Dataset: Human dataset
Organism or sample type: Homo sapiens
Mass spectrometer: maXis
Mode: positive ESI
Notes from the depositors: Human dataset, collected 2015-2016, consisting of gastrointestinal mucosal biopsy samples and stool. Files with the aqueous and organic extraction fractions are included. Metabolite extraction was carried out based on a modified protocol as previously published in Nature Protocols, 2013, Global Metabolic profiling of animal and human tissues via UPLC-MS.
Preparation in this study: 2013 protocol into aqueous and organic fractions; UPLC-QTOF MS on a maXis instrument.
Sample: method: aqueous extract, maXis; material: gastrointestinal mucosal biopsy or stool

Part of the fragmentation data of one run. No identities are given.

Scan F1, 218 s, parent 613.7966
mz <- c(102.057, 129.102, 155.082, 181.134, 183.147, 197.130, 199.107, 209.091, 210.160, 227.100, 228.166, 230.147, 308.218, 325.221, 326.223, 341.124, 406.711, 487.230, 489.233, 499.183, 568.290, 586.294)
intensity <- c(150, 999, 265, 220, 142, 230, 506, 197, 158, 581, 156, 132, 113, 124, 114, 118, 132, 154, 140, 117, 114, 141)

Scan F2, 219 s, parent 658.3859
mz <- c(129.103, 130.046, 147.079, 167.084, 181.094, 203.108, 215.136, 226.119, 241.081, 243.133, 253.166, 258.139, 341.119, 399.232, 416.256, 438.237, 454.267, 480.269, 512.317, 525.287, 530.318, 658.387)
intensity <- c(143, 168, 187, 171, 147, 121, 125, 139, 160, 133, 210, 185, 123, 286, 139, 121, 123, 123, 121, 128, 218, 999)

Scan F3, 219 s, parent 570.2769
mz <- c(120.081, 121.082, 129.101, 156.011, 177.101, 198.088, 199.111, 205.096, 227.106, 230.061, 248.067, 261.155, 274.115, 285.019, 287.016, 318.175, 320.180, 361.123, 370.116, 388.127, 417.242, 418.249)
intensity <- c(635, 98, 268, 238, 999, 146, 107, 303, 141, 105, 149, 139, 134, 142, 127, 326, 105, 109, 119, 101, 379, 119)

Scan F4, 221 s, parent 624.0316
mz <- c(393.969, 455.986, 475.992, 477.988, 540.005, 558.014, 622.029, 624.032)
intensity <- c(31, 22, 27, 38, 100, 41, 999, 20)

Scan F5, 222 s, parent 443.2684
mz <- c(102.054, 110.071, 129.100, 130.085, 140.070, 143.115, 173.129, 185.090, 187.106, 194.091, 197.160, 211.145, 212.103, 213.086, 228.137, 242.188, 262.139, 266.158, 281.194, 294.142, 299.205, 440.297)
intensity <- c(189, 288, 999, 166, 346, 237, 214, 340, 178, 222, 164, 174, 382, 237, 269, 300, 321, 256, 222, 361, 562, 168)

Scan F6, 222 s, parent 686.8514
mz <- c(120.079, 129.103, 155.082, 156.077, 199.109, 209.093, 212.137, 226.117, 227.103, 240.094, 287.133, 315.204, 323.171, 355.158, 356.138, 452.209, 453.735, 456.715, 511.270, 537.300, 539.996, 549.266)
intensity <- c(696, 866, 364, 766, 381, 395, 453, 999, 461, 369, 301, 466, 340, 415, 524, 502, 318, 412, 306, 327, 621, 320)

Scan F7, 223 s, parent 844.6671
mz <- c(129.101, 155.079, 171.111, 198.121, 199.109, 216.134, 217.133, 226.118, 227.101, 227.136, 256.164, 269.122, 274.090, 315.201, 325.146, 377.151, 481.236, 498.268, 575.841, 611.350, 784.395, 825.428)
intensity <- c(999, 259, 205, 584, 241, 975, 326, 474, 599, 356, 372, 208, 259, 768, 241, 262, 197, 274, 200, 335, 203, 262)

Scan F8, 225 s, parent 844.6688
mz <- c(129.101, 198.123, 199.107, 209.092, 216.132, 217.138, 226.117, 227.101, 230.146, 256.165, 257.119, 258.090, 297.189, 315.199, 316.204, 341.124, 359.138, 370.172, 377.146, 487.228, 498.272, 677.359)
intensity <- c(999, 292, 537, 204, 644, 216, 851, 313, 250, 417, 199, 161, 333, 788, 267, 174, 185, 208, 172, 324, 247, 187)

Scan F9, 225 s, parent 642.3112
mz <- c(102.054, 110.072, 120.066, 126.054, 129.102, 155.082, 172.108, 185.127, 197.125, 199.107, 212.139, 226.976, 227.100, 228.100, 230.149, 258.088, 343.232, 393.973, 489.242, 568.287, 581.994, 602.021)
intensity <- c(136, 144, 122, 130, 999, 370, 121, 149, 129, 304, 158, 175, 299, 209, 256, 292, 285, 138, 124, 178, 125, 265)

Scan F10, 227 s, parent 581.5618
mz <- c(129.101, 130.102, 136.075, 155.082, 183.146, 186.087, 187.073, 199.106, 200.172, 204.097, 210.157, 213.086, 227.103, 228.173, 242.076, 242.112, 302.098, 310.175, 325.225, 326.174, 454.259, 564.349)
intensity <- c(999, 130, 131, 245, 195, 130, 253, 430, 150, 150, 142, 134, 373, 178, 151, 190, 168, 137, 138, 135, 247, 156)

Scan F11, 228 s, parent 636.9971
mz <- c(110.070, 127.088, 129.100, 147.110, 155.080, 169.095, 169.130, 199.107, 201.068, 209.093, 226.118, 227.102, 241.121, 250.116, 259.123, 312.159, 323.173, 341.145, 341.182, 378.203, 378.699, 601.321)
intensity <- c(211, 239, 999, 232, 400, 320, 337, 391, 363, 251, 505, 618, 294, 257, 287, 271, 241, 225, 220, 230, 296, 372)

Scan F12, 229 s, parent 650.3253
mz <- c(120.081, 129.101, 156.076, 181.097, 182.101, 198.121, 199.108, 209.091, 212.140, 219.146, 226.118, 259.084, 282.140, 306.140, 323.169, 355.158, 356.136, 452.209, 456.713, 539.282, 557.292, 565.289)
intensity <- c(555, 470, 994, 746, 218, 431, 435, 859, 226, 267, 342, 492, 218, 501, 424, 333, 999, 504, 463, 220, 336, 258)
